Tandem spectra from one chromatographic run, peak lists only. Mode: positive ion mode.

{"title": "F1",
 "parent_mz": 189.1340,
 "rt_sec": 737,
 "mz": [134.0969, 135.1031, 149.1197, 150.1218, 159.0929, 159.1155, 161.1063, 173.1128, 174.1180, 175.1398],
 "intensity": [100, 12, 36, 20, 12, 15, 16, 13, 26, 22]}

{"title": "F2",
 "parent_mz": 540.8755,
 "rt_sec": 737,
 "mz": [158.9614, 200.9532, 201.9573, 215.1199, 226.9505, 263.1270, 265.9690, 270.9837, 277.1851, 539.3025],
 "intensity": [29, 100, 23, 15, 30, 16, 15, 19, 15, 14]}

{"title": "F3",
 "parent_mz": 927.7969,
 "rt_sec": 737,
 "mz": [226.9514, 362.9263, 430.9198, 515.8868, 608.8856, 635.8836, 651.8697, 715.7998, 719.8767, 833.8610],
 "intensity": [100, 42, 18, 18, 16, 21, 22, 17, 19, 20]}

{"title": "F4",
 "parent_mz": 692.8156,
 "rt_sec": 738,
 "mz": [200.9562, 216.9239, 226.9520, 227.9527, 257.9295, 286.9076, 294.9388, 336.9282, 352.9013, 362.9283],
 "intensity": [43, 20, 100, 11, 12, 11, 13, 13, 14, 19]}

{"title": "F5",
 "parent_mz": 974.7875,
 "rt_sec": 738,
 "mz": [158.9697, 226.9541, 294.9371, 362.9288, 430.9180, 498.9005, 566.8939, 583.8758, 634.8746, 702.8599],
 "intensity": [26, 81, 27, 51, 88, 82, 100, 30, 28, 32]}

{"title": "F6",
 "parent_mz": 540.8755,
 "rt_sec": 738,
 "mz": [129.9913, 135.0021, 158.9647, 200.9530, 226.9520, 264.1348, 282.2841, 298.9096, 309.0901, 539.3526],
 "intensity": [9, 13, 9, 100, 21, 11, 10, 9, 10, 9]}

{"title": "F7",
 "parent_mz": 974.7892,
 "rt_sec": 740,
 "mz": [226.9515, 362.9306, 430.9189, 431.9295, 498.9060, 499.9028, 566.8929, 634.8763, 702.8732, 770.8466],
 "intensity": [100, 36, 50, 23, 34, 18, 71, 29, 31, 28]}

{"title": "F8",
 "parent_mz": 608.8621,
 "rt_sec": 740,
 "mz": [200.9528, 200.9870, 226.9550, 239.9680, 270.9787, 271.0017, 336.9286, 339.1434, 404.9166, 472.9104],
 "intensity": [100, 15, 69, 15, 29, 15, 100, 14, 20, 22]}

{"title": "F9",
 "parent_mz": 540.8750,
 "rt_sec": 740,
 "mz": [129.9916, 158.9656, 200.9538, 226.9517, 259.1937, 270.9763, 317.9388, 353.1650, 403.3632, 500.3192],
 "intensity": [15, 19, 100, 33, 16, 18, 20, 17, 17, 15]}

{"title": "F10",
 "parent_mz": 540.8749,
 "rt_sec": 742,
 "mz": [135.0054, 200.9542, 200.9874, 208.0082, 226.9525, 268.9457, 313.0436, 336.9268, 394.8953, 453.2457],
 "intensity": [13, 100, 12, 12, 12, 12, 18, 23, 12, 14]}

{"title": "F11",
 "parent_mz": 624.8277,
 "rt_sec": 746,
 "mz": [158.9645, 163.0316, 216.9217, 218.9206, 226.9521, 352.8871, 420.8875, 421.8968, 430.9764, 488.8851],
 "intensity": [17, 22, 50, 17, 100, 27, 34, 21, 25, 21]}

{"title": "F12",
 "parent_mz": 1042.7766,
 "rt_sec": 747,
 "mz": [226.9512, 294.9365, 362.9347, 406.0609, 430.9090, 431.9253, 498.8979, 566.8845, 634.8762, 702.8643],
 "intensity": [86, 38, 39, 24, 100, 33, 79, 69, 76, 36]}

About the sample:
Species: Acropora yongei
Acquired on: maXis
Run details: extract: 70% methanol; method: C18 UPLC, positive ESI, maXis Q-TOF; material: coral tissue extract
Data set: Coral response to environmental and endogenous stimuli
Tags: coral, bleaching, growth, ontogeny
